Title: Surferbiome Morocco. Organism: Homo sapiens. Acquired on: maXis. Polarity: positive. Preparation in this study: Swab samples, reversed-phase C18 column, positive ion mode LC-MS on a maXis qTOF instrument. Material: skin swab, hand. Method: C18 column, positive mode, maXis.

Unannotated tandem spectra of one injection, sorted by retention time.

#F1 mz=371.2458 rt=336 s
strong (>30%): 371.244
medium (5-30%): 86.097 95.088 97.103 101.062 107.092 119.104 124.131 125.100 127.115 132.094 147.120 149.063 151.084 163.113 171.103 173.099 189.114 227.131 249.762 255.237 257.170 257.243 263.239 268.261 274.128 280.151 292.267 301.038 301.102 333.205 337.234 351.254 354.339 355.206 369.346

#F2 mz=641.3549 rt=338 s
strong (>30%): 149.063 171.106 209.118 227.131 293.217 315.123 329.178 337.107 397.222 415.233 453.251 623.348 624.350 625.359
medium (5-30%): 123.079 125.100 153.092 163.117 189.117 213.113 245.140 325.202 328.184 330.173 332.151 337.221 366.284 398.229 454.250 455.268 603.503 605.352 607.343 625.412 638.343 639.366

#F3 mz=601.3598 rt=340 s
strong (>30%): 227.131 337.107 397.223 413.255 415.234 583.350
medium (5-30%): 101.061 125.097 142.134 149.063 169.120 171.104 189.116 227.029 228.133 243.127 246.142 301.127 303.180 331.190 365.141 383.207 395.248 396.229 409.227 414.257 416.242 541.223 565.331 584.352 585.319 585.354 587.348 598.363 599.346 601.358

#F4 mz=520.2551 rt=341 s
strong (>30%): 117.095 149.063 163.078
medium (5-30%): 99.083 105.039 117.035 118.097 157.126 159.016 161.136 164.083 165.089 193.162 207.065 208.130 211.106 221.119 232.143 252.153 265.111 293.109 293.212 312.667 356.122 363.156 369.134 449.195 482.321 483.330 499.286 501.269 503.224 505.235 517.293 518.320 518.326

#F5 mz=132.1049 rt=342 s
strong (>30%): 86.099 132.105
medium (5-30%): 87.100 103.056 113.967

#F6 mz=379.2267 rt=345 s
strong (>30%): 175.019 379.228
medium (5-30%): 176.021 193.029 249.091 305.154 323.164
weak (<5%): 194.033 250.093 297.177 306.156 319.349 324.171

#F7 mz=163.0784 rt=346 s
strong (>30%): 105.037 163.078
medium (5-30%): 89.064 102.048 119.055

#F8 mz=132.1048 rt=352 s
strong (>30%): 86.100 132.104
medium (5-30%): 87.100 113.964

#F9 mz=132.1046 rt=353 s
strong (>30%): 86.100 132.104
medium (5-30%): 80.995 87.103 113.969 121.932

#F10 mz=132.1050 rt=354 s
strong (>30%): 86.098 132.104
medium (5-30%): 78.104 87.109

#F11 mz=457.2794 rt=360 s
strong (>30%): 457.279
medium (5-30%): 105.037 247.139 292.155 454.193 455.311
weak (<5%): 97.103 105.070 111.083 117.059 127.111 129.080 149.055 165.129 207.182 219.220 229.199 233.150 236.179 245.065 249.102 269.256 279.218 291.164 307.257 327.235 334.189 335.204 343.158 421.304 437.291 439.306 440.325 441.283 447.696 455.193

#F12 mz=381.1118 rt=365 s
strong (>30%): 381.114
medium (5-30%): 95.092 99.082 105.037 117.035 119.096 127.116 128.113 142.089 149.143 151.082 161.096 163.116 165.092 175.103 177.097 187.115 191.158 199.936 209.186 229.115 237.151 289.256 293.140 299.202 302.222 322.310 325.226 337.204 341.213 360.056 361.268 363.292 364.317 379.239 379.311

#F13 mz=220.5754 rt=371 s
strong (>30%): 105.035 163.077 209.065
medium (5-30%): 81.067 88.091 99.084 106.037 122.104 145.028 149.136 160.993 164.084 166.087 179.002 179.028 182.973 195.970 196.971 197.015 197.043 197.124 200.064 200.991 207.010 210.065 215.024 218.074 218.106

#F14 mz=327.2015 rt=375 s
strong (>30%): 105.071 119.085 173.136 185.031 285.003 289.149 327.202
medium (5-30%): 109.064 117.105 123.116 151.158 159.016 165.130 171.010 172.123 191.057 196.087 197.071 199.048 203.034 209.098 220.969 225.134 230.158 234.052 263.239 266.254 267.175 267.202 281.303 282.285 285.060 309.204 309.288 311.253 317.183

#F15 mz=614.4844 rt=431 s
strong (>30%): 597.459 614.482
medium (5-30%): 89.063 99.122 115.076 117.091 133.088 133.113 159.122 176.149 177.116 185.141 200.133 203.862 235.218 249.222 267.183 311.144 311.207 314.202 338.736 356.205 360.215 396.373 407.325 411.276 417.370 423.262 443.275 451.317 457.338 583.410 598.411 598.450 611.399 612.323

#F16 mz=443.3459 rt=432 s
strong (>30%): 443.342
medium (5-30%): 183.120 259.038 408.322 427.344 441.336 441.372
weak (<5%): 93.072 109.106 127.085 145.052 161.096 176.143 182.161 189.161 201.177 205.204 211.149 214.079 229.193 234.046 237.232 267.221 285.274 295.248 299.271 328.216 340.982 343.177 367.308 382.351 389.172 407.331 425.341 441.226 441.308

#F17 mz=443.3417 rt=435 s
strong (>30%): 443.337
medium (5-30%): 87.112 99.048 102.074 136.120 146.081 155.108 171.108 173.133 177.162 183.118 187.150 191.178 193.120 195.122 224.874 227.178 233.081 233.192 253.837 255.208 271.225 273.224 287.282 310.688 313.274 315.108 337.989 379.333 380.339 397.323 407.356 423.323 425.345 428.341 441.338

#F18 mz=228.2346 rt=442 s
strong (>30%): 105.034 149.061 165.168 188.123 228.234
medium (5-30%): 127.116 137.136 149.136 150.070 152.085 153.092 155.110 166.992 167.139 180.962 181.125 181.982 183.099 186.949 191.153 192.149 193.197 196.204 209.149 211.106 211.126 211.996 219.865

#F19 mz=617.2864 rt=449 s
strong (>30%): 615.427 617.284
medium (5-30%): 109.066 113.059 125.094 127.150 128.028 133.090 137.044 161.127 183.142 203.183 205.161 206.125 227.136 227.200 247.239 251.124 255.118 261.254 263.117 302.063 356.332 381.217 409.349 413.290 423.295 427.355 436.375 515.221 543.216 563.418 565.395 602.381 613.935 614.481

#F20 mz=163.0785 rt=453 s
strong (>30%): 105.036 163.077
medium (5-30%): 95.087 104.958 117.068

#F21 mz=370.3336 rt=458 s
strong (>30%): 88.042 95.053 96.089 97.066 109.099 111.118 113.061 113.135 132.109 133.104 135.125 143.107 148.966 151.118 155.110 163.141 174.139 181.087 192.833 199.161 203.190 234.194 263.162 295.203 319.288 323.311 325.323 333.320 337.307 351.287 355.203 355.244 355.293 355.323 368.246 370.335

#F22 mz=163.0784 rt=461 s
strong (>30%): 105.037 163.078
medium (5-30%): 92.062 106.038

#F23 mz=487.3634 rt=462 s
strong (>30%): 157.088 213.115 231.125 313.275 469.352 470.351
medium (5-30%): 93.074 111.084 120.061 121.064 132.119 135.116 138.099 166.120 176.103 177.133 177.160 191.180 201.093 201.129 211.104 213.152 232.130 245.134 283.223 309.290 314.279 388.462 414.681 425.341 427.362 428.348 467.385 471.358 485.355 487.360

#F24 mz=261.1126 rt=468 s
strong (>30%): 261.112
medium (5-30%): 180.152 183.142 227.167 259.211
weak (<5%): 111.077 141.032

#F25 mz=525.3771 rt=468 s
strong (>30%): 523.361 525.378
weak (<5%): 95.088 107.089 115.082 133.099 133.124 141.060 158.123 165.163 168.130 171.133 175.116 177.119 181.125 207.099 212.106 221.140 250.135 251.048 251.127 268.318 269.289 270.304 277.164 310.180 313.278 325.133 345.247 355.380 400.308 508.367 509.406 510.414 523.602 523.734

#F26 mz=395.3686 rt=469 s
strong (>30%): 395.368
medium (5-30%): 81.070 85.104 95.088 99.082 99.117 119.087 121.099 125.134 136.122 139.148 145.103 151.148 152.163 159.122 160.124 169.105 171.112 173.141 186.146 187.159 189.166 192.985 193.153 195.127 203.105 203.183 241.199 253.077 255.213 265.230 271.119 315.309 377.330 378.331 393.290

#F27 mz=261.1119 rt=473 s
strong (>30%): 261.114
medium (5-30%): 128.127 163.151 184.105 199.096 206.107 209.161 216.143 225.149 256.816
weak (<5%): 193.068 204.035 205.147

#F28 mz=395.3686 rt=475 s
strong (>30%): 395.370
medium (5-30%): 85.101 89.061 100.046 105.070 117.067 117.091 123.116 125.134 126.136 127.147 132.085 135.134 137.106 141.166 145.107 147.123 155.180 159.119 165.130 173.131 177.171 195.131 199.144 213.168 219.208 255.209 289.284 295.241 302.367 329.330 341.136 349.187 376.317 377.326 378.331

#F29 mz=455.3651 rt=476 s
strong (>30%): 85.104 89.060 95.088 97.103 107.086 111.087 122.109 125.094 135.046 137.133 145.102 153.131 167.180 173.134 175.113 179.182 187.150 191.142 191.187 193.120 199.147 203.159 227.179 228.179 239.240 263.165 271.246 313.287 313.895 322.312 417.376 419.339 421.383 437.243 439.377 453.368

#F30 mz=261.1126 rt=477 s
strong (>30%): 261.111
medium (5-30%): 137.154 139.075 234.076 259.297
weak (<5%): 174.990 183.080 225.164
